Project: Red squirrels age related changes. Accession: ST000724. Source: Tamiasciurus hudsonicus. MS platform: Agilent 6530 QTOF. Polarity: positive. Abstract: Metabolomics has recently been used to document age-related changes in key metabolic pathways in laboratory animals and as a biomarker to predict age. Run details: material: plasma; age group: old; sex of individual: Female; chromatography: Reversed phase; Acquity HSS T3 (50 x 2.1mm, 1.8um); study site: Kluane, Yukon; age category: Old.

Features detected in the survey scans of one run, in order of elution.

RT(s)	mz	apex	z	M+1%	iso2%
1662	99.969	1.3e4	-	-	-
1662	905.774	7.6e3	-	-	-
1662	695.562	6.0e3	1	53	-
1662	878.750	5.3e3	-	-	-
1662	741.554	6.4e3	1	62	-
1662	760.571	4.4e3	-	-	-
1662	138.972	4.0e3	-	-	-
1663	141.959	1.3e4	-	-	-
1664	174.957	7.5e3	-	-	-
1665	182.972	5.1e3	-	-	-
1665	677.551	4.9e3	1	57	22
1665	909.751	3.9e3	-	-	-
1665	699.535	1.2e4	1	51	-
1667	717.545	1.2e4	1	53	-
1667	672.579	6.7e3	-	-	-
1668	630.619	4.2e3	1	50	-
1668	648.630	7.2e3	1	51	16
1669	670.602	2.1e4	-	-	-
1669	671.587	1.7e4	-	-	-
1670	167.011	6.3e3	-	-	-
1670	803.696	5.4e3	1	58	-
1670	924.736	4.5e3	-	-	-
1671	923.713	6.5e3	-	-	-
1671	921.719	4.4e3	-	-	-
1672	813.626	4.7e3	1	63	-
1672	786.622	4.0e3	-	-	-
1673	907.767	9.6e3	1	62	-
1673	906.762	6.3e3	-	-	-
1673	823.678	7.2e3	1	65	-
1674	683.525	2.2e4	1	49	15
1674	931.739	1.3e4	1	61	-
1674	899.775	3.9e3	-	-	-
1675	935.739	5.2e3	-	-	-
1675	927.742	5.3e3	-	-	-
1675	743.563	5.0e3	-	-	-
1675	926.785	4.0e3	-	-	-
1677	899.753	3.9e3	-	-	-
1678	897.692	3.8e3	-	-	-
1679	427.328	1.2e4	2	58	-
1679	910.635	6.0e3	1	76	38
1680	895.696	6.2e3	-	-	-
1682	908.755	5.4e3	-	-	-
1683	956.035	1.3e4	1	68	32
1683	947.975	6.7e3	-	-	-
1683	759.764	4.8e3	1	64	-
1684	619.685	8.0e3	1	36	11
1684	875.953	3.8e3	-	-	-
1684	159.992	5.3e3	1	21	-
1684	930.004	5.1e3	-	-	-
1685	933.992	9.0e3	1	67	-
1685	823.904	7.1e3	1	57	-
1685	813.849	4.3e3	1	67	-
1685	948.981	4.3e3	-	-	-
1685	883.010	2.5e4	-	-	-
1685	936.004	6.2e3	1	54	-
1685	878.014	5.6e3	-	-	-
1685	142.995	4.5e3	-	-	-
1686	901.996	5.7e3	-	-	-
1687	145.960	1.4e4	-	-	-
1687	733.766	7.8e3	1	54	31
1687	897.991	4.1e3	-	-	-
1687	717.731	1.2e4	1	45	-
1687	877.042	6.9e3	-	-	-
1688	903.008	4.2e3	-	-	-
1688	785.850	3.9e3	-	-	-
1689	741.749	4.7e3	1	59	-
1689	841.944	3.8e3	1	60	-
1689	369.423	1.1e4	1	36	-
1689	672.751	5.0e3	1	46	-
1690	896.997	6.5e3	-	-	-
1690	922.272	6.5e3	1	32	-
1691	884.011	1.0e4	-	-	-
1691	182.986	5.9e3	-	-	-
1691	670.743	5.0e3	-	-	-
1692	671.748	1.1e4	-	-	-
1692	928.034	5.4e3	-	-	-
1692	133.933	4.0e3	-	-	-
1692	929.049	4.0e3	-	-	-
1692	99.965	1.2e4	-	-	-
1692	895.986	8.4e3	-	-	-
1692	173.975	6.2e3	-	-	-
1692	719.747	4.1e3	1	50	-
1693	669.732	9.6e3	-	-	-
1693	646.774	4.0e3	-	-	-
1694	174.971	7.3e3	-	-	-
1694	167.022	6.4e3	-	-	-
1694	923.015	6.0e3	-	-	-
1694	902.009	5.9e3	-	-	-
1695	169.996	5.3e3	-	-	-
1696	923.983	5.5e3	-	-	-
1696	803.859	5.4e3	1	62	-
1697	873.941	8.6e3	-	-	-
1697	743.761	4.4e3	1	64	-
1697	909.014	6.9e3	-	-	-
1697	927.069	5.7e3	-	-	-
1698	899.036	1.0e4	1	70	-
1698	633.667	8.6e3	-	-	-
1698	176.967	4.9e3	-	-	-
1698	186.998	1.3e4	1	15	-
1699	954.017	5.1e3	-	-	-
1699	141.964	1.2e4	-	-	-
1699	634.670	3.9e3	1	35	-
1700	929.068	4.5e3	-	-	-
1700	856.936	4.1e3	-	-	-
1700	907.016	2.3e4	1	70	-
1700	952.005	6.9e3	-	-	-
1700	920.001	5.4e3	-	-	-
1700	874.949	5.3e3	-	-	-
1700	942.011	5.1e3	1	70	-
1702	803.639	5.3e3	1	53	-
1702	672.585	4.5e3	1	45	-
1702	895.730	4.5e3	-	-	-
1702	877.764	3.8e3	-	-	-
1702	690.638	7.3e3	1	49	-
1702	174.958	6.9e3	-	-	-
1702	159.982	5.4e3	-	-	-
1702	952.739	4.0e3	-	-	-
1703	668.653	6.1e3	-	-	-
1703	956.772	4.2e3	-	-	-
1704	669.578	7.3e3	-	-	-
1704	956.771	4.0e3	-	-	-
1704	898.785	9.9e3	1	67	-
1704	883.764	8.5e3	1	41	-
1704	908.758	7.1e3	-	-	-
1704	941.744	6.3e3	-	-	-
1705	140.995	1.1e4	-	-	-
1705	186.982	1.3e4	1	13	16
1705	141.959	1.3e4	-	-	-
1705	929.730	4.8e3	-	-	-
1706	873.696	9.2e3	1	57	-
1706	733.570	6.2e3	1	53	-
1706	901.772	5.9e3	-	-	-
1706	923.715	4.8e3	1	63	-
1707	145.955	1.4e4	-	-	-
1707	669.564	6.4e3	-	-	-
1707	919.738	5.6e3	1	70	-
1707	605.551	5.0e3	1	55	19
1710	928.794	4.9e3	-	-	-
1710	636.631	1.4e4	1	49	-
1710	618.621	8.3e3	1	51	14
1710	142.990	4.6e3	-	-	-
1711	658.614	2.5e4	1	49	11
1711	101.965	5.3e3	-	-	-
1711	807.613	5.3e3	1	64	33
1712	951.730	7.7e3	-	-	-
1712	173.962	6.0e3	-	-	-
1712	715.531	6.5e3	1	60	-
1712	861.682	4.1e3	-	-	-
1713	947.708	4.9e3	-	-	-
1713	133.932	4.3e3	-	-	-
1714	929.760	4.0e3	-	-	-
1714	949.715	1.9e4	1	61	-
1714	953.746	5.4e3	-	-	-
1715	844.683	6.5e3	-	-	-
1715	922.742	4.1e3	-	-	-
1715	759.564	4.0e3	-	-	-
1716	931.723	1.7e4	-	-	-
1716	169.984	5.7e3	-	-	-
1716	719.558	5.7e3	-	-	-
1716	717.547	1.6e4	1	49	-
1716	845.681	4.3e3	1	42	-
1717	575.446	1.0e4	-	-	-
1718	932.728	1.1e4	-	-	-
1718	829.682	8.1e3	1	59	25
1718	927.767	5.6e3	-	-	-
1718	176.953	5.1e3	-	-	-
1718	672.580	4.1e3	-	-	-
1719	701.551	1.6e4	1	53	-
1719	926.802	7.1e3	-	-	-
1719	902.781	4.0e3	-	-	-
1719	576.449	4.4e3	-	-	-
1720	899.053	8.6e3	-	-	-
1720	99.969	1.2e4	-	-	-
1720	901.788	7.7e3	-	-	-
1720	935.736	5.3e3	1	49	-
1720	925.760	4.9e3	-	-	-
1721	933.720	1.7e4	1	57	-
1721	369.353	1.1e4	-	-	-
1721	931.995	1.6e4	-	-	-
1721	669.733	5.3e3	-	-	-
1722	900.800	1.1e4	-	-	-
1722	967.751	7.0e3	-	-	-
1723	882.009	2.0e4	-	-	-
1723	922.278	6.4e3	-	-	-
1723	182.988	5.0e3	-	-	-
1723	671.749	1.0e4	-	-	-
1723	899.042	8.5e3	-	-	-
1723	167.023	6.8e3	-	-	-
1723	928.041	5.1e3	-	-	-
1724	169.996	5.3e3	-	-	-
1725	927.060	6.7e3	-	-	-
1725	173.974	5.7e3	-	-	-
1725	369.423	1.1e4	-	-	-
1726	743.762	6.6e3	-	-	-
1726	687.723	5.8e3	-	-	-
1726	817.940	5.1e3	1	62	-
1727	968.030	8.7e3	1	63	-
1727	942.021	4.1e3	-	-	-
1727	659.695	8.7e3	-	-	-
1728	99.965	1.1e4	-	-	-
